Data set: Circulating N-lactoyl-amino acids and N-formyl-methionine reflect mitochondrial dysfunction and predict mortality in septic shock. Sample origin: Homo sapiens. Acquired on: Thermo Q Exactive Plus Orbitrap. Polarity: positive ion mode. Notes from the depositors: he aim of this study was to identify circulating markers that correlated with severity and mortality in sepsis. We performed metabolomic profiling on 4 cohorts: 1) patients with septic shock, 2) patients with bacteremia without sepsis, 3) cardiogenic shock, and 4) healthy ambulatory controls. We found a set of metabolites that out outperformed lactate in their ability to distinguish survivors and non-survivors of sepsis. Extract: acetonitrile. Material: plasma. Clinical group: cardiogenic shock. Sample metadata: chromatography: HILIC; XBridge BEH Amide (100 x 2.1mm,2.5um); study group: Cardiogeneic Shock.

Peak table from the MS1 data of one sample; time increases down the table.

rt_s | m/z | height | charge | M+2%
316 | 217.154 | 6.4e4 | - | -
316 | 584.261 | 6.0e4 | - | -
316 | 208.118 | 5.8e4 | - | -
316 | 227.139 | 5.4e4 | - | -
316 | 243.134 | 5.0e4 | - | -
316 | 408.179 | 4.9e4 | - | -
317 | 210.062 | 2.2e5 | - | -
317 | 676.338 | 1.6e5 | - | -
317 | 262.128 | 7.8e4 | - | -
318 | 245.161 | 1.1e6 | 1 | -
318 | 426.212 | 1.0e6 | 1 | -
318 | 592.317 | 3.6e5 | 1 | -
318 | 337.063 | 1.9e5 | - | -
318 | 170.033 | 1.3e5 | - | -
318 | 280.165 | 9.6e4 | - | -
318 | 227.102 | 6.7e4 | - | -
320 | 134.081 | 1.0e6 | - | -
320 | 548.291 | 6.1e5 | 1 | -
320 | 233.063 | 3.5e5 | - | -
320 | 632.312 | 2.6e5 | - | -
320 | 346.222 | 2.6e5 | 1 | -
320 | 417.198 | 2.5e5 | - | -
320 | 173.056 | 2.5e5 | - | -
320 | 176.128 | 8.3e4 | - | -
320 | 228.098 | 8.2e4 | - | -
320 | 230.139 | 4.5e4 | - | -
321 | 162.076 | 8.8e5 | - | -
321 | 114.091 | 8.8e5 | 1 | -
321 | 212.999 | 6.5e5 | - | -
321 | 117.066 | 6.4e5 | 1 | -
321 | 119.073 | 5.6e5 | - | -
321 | 88.076 | 5.5e5 | - | -
321 | 141.066 | 5.3e5 | - | -
321 | 396.043 | 4.8e5 | - | -
321 | 159.076 | 3.1e5 | - | -
321 | 131.081 | 3.1e5 | - | -
321 | 381.027 | 2.6e5 | - | -
321 | 93.065 | 2.4e5 | - | -
321 | 344.206 | 2.4e5 | - | -
321 | 195.038 | 1.9e5 | - | -
321 | 442.207 | 1.8e5 | - | -
321 | 175.144 | 1.7e5 | - | -
321 | 75.055 | 1.7e5 | - | -
321 | 125.071 | 1.4e5 | - | -
321 | 184.057 | 1.4e5 | - | -
321 | 187.144 | 1.4e5 | - | -
321 | 124.039 | 1.3e5 | - | -
321 | 170.092 | 1.1e5 | - | -
321 | 289.089 | 8.5e4 | - | -
321 | 252.143 | 7.5e4 | - | -
321 | 254.026 | 7.0e4 | - | -
321 | 190.118 | 6.7e4 | - | -
321 | 247.129 | 5.2e4 | - | -
321 | 318.059 | 4.5e4 | - | -
322 | 160.097 | 9.7e5 | - | -
322 | 593.008 | 6.7e5 | - | -
322 | 504.264 | 5.7e5 | - | -
322 | 86.060 | 3.5e5 | - | -
322 | 588.286 | 2.9e5 | - | -
322 | 230.186 | 1.4e5 | - | -
322 | 76.076 | 7.5e4 | - | -
322 | 104.992 | 7.5e4 | - | -
323 | 244.947 | 5.2e5 | - | -
323 | 282.903 | 4.2e5 | - | -
323 | 219.026 | 3.5e5 | - | -
323 | 225.046 | 3.2e5 | - | -
323 | 78.956 | 1.9e5 | - | -
323 | 630.964 | 1.0e5 | - | -
323 | 246.945 | 6.8e4 | - | -
324 | 283.062 | 6.5e5 | - | -
324 | 198.053 | 3.8e5 | - | -
324 | 120.966 | 3.0e5 | - | -
324 | 162.899 | 2.3e5 | - | -
324 | 278.829 | 1.7e5 | - | -
326 | 314.787 | 8.0e5 | - | -
326 | 179.982 | 4.8e5 | - | -
326 | 274.910 | 3.5e5 | - | -
326 | 376.787 | 3.5e5 | - | -
326 | 242.079 | 3.3e5 | - | -
326 | 204.042 | 2.7e5 | - | -
326 | 191.982 | 2.0e5 | - | -
326 | 263.002 | 1.8e5 | - | -
326 | 279.110 | 1.7e5 | - | -
326 | 232.073 | 1.7e5 | - | -
326 | 234.840 | 1.6e5 | - | -
326 | 414.762 | 1.5e5 | - | -
326 | 193.998 | 9.7e4 | - | -
326 | 338.832 | 7.1e4 | - | -
326 | 796.524 | 5.0e4 | - | -
327 | 430.794 | 1.7e5 | - | -
327 | 454.832 | 1.5e5 | - | -
327 | 169.961 | 1.2e5 | - | -
328 | 176.869 | 5.2e5 | - | -
328 | 214.084 | 3.7e5 | - | -
328 | 737.710 | 3.4e5 | - | -
328 | 617.771 | 2.6e5 | - | -
328 | 138.932 | 2.6e5 | - | -
328 | 686.727 | 2.4e5 | - | -
328 | 708.693 | 2.1e5 | - | -
328 | 932.667 | 1.9e5 | - | -
328 | 612.808 | 1.8e5 | - | -
328 | 903.644 | 1.5e5 | - | -
328 | 722.725 | 1.5e5 | - | -
328 | 658.702 | 1.4e5 | - | -
329 | 960.690 | 9.3e5 | 1 | 76
329 | 194.905 | 8.0e5 | - | -
329 | 584.814 | 7.7e5 | - | -
329 | 112.896 | 7.6e5 | - | -
329 | 414.897 | 7.2e5 | - | -
329 | 512.874 | 4.6e5 | - | -
329 | 716.747 | 4.3e5 | - | -
329 | 804.671 | 4.2e5 | 1 | 79
329 | 922.754 | 4.1e5 | - | -
329 | 715.748 | 4.0e5 | - | -
329 | 376.825 | 3.9e5 | - | -
329 | 717.745 | 3.7e5 | 2 | -
329 | 785.701 | 3.6e5 | 1 | 34
329 | 638.737 | 3.3e5 | - | -
329 | 687.723 | 3.2e5 | 1 | -
329 | 736.713 | 3.2e5 | - | -
329 | 610.850 | 3.1e5 | - | -
329 | 696.780 | 3.1e5 | - | -
329 | 637.739 | 3.0e5 | - | -
329 | 632.781 | 3.0e5 | - | -
329 | 814.723 | 3.0e5 | 1 | -
329 | 514.832 | 2.9e5 | - | -
329 | 826.775 | 2.9e5 | - | -
329 | 735.715 | 2.8e5 | - | -
329 | 883.679 | 2.5e5 | - | -
329 | 964.683 | 2.5e5 | - | -
329 | 140.942 | 2.3e5 | - | -
329 | 668.259 | 2.3e5 | - | -
329 | 884.679 | 2.3e5 | - | -
329 | 784.705 | 2.3e5 | - | -
329 | 745.767 | 2.2e5 | - | -
329 | 256.982 | 2.2e5 | - | -
329 | 572.779 | 2.1e5 | - | -
329 | 834.690 | 2.1e5 | - | -
329 | 308.849 | 2.1e5 | - | -
329 | 416.895 | 1.9e5 | - | -
329 | 854.658 | 1.9e5 | - | -
329 | 222.899 | 1.8e5 | - | -
329 | 813.725 | 1.7e5 | - | -
329 | 589.746 | 1.7e5 | - | -
329 | 766.237 | 1.7e5 | - | -
329 | 629.805 | 1.6e5 | - | -
329 | 612.849 | 1.6e5 | - | -
329 | 74.083 | 1.5e5 | - | -
329 | 882.681 | 1.4e5 | - | -
329 | 434.849 | 1.3e5 | - | -
329 | 708.827 | 1.3e5 | - | -
329 | 952.634 | 9.8e4 | - | -
330 | 434.866 | 1.0e6 | 1 | 13
330 | 132.066 | 9.1e5 | - | -
330 | 630.802 | 8.2e5 | - | -
330 | 220.901 | 7.2e5 | - | -
330 | 207.977 | 6.9e5 | - | -
330 | 920.755 | 5.7e5 | - | -
330 | 728.800 | 5.0e5 | - | -
330 | 178.880 | 4.7e5 | - | -
330 | 336.872 | 4.5e5 | - | -
330 | 586.812 | 4.4e5 | - | -
330 | 294.879 | 4.0e5 | - | -
330 | 618.770 | 3.8e5 | - | -
330 | 84.911 | 3.6e5 | - | -
330 | 670.758 | 3.2e5 | - | -
330 | 866.709 | 3.1e5 | - | -
330 | 390.858 | 3.0e5 | - | -
330 | 265.035 | 2.7e5 | - | -
330 | 114.893 | 2.6e5 | - | -
330 | 432.851 | 2.5e5 | - | -
330 | 768.734 | 2.5e5 | - | -
330 | 166.951 | 2.3e5 | - | -
330 | 236.903 | 2.2e5 | - | -
330 | 220.941 | 2.2e5 | - | -
330 | 835.686 | 2.2e5 | - | -
330 | 315.879 | 2.0e5 | - | -
330 | 588.750 | 2.0e5 | - | -
330 | 933.665 | 2.0e5 | - | -
330 | 83.222 | 1.9e5 | - | -
330 | 904.645 | 1.8e5 | - | -
330 | 514.872 | 1.5e5 | - | -
330 | 80.532 | 1.4e5 | - | -
330 | 516.830 | 1.3e5 | - | -
330 | 924.752 | 1.3e5 | - | -
330 | 110.027 | 1.2e5 | - | -
330 | 989.716 | 1.0e5 | - | -
330 | 490.833 | 9.7e4 | - | -
330 | 275.855 | 9.3e4 | - | -
330 | 418.853 | 9.3e4 | - | -
330 | 176.798 | 8.9e4 | - | -
330 | 182.888 | 8.9e4 | - | -
330 | 79.925 | 8.0e4 | - | -
331 | 562.882 | 9.6e5 | - | -
331 | 464.905 | 8.6e5 | - | -
331 | 319.910 | 8.6e5 | - | -
331 | 393.957 | 7.5e5 | - | -
331 | 756.838 | 6.0e5 | - | -
331 | 298.990 | 5.8e5 | - | -
331 | 77.927 | 5.6e5 | - | -
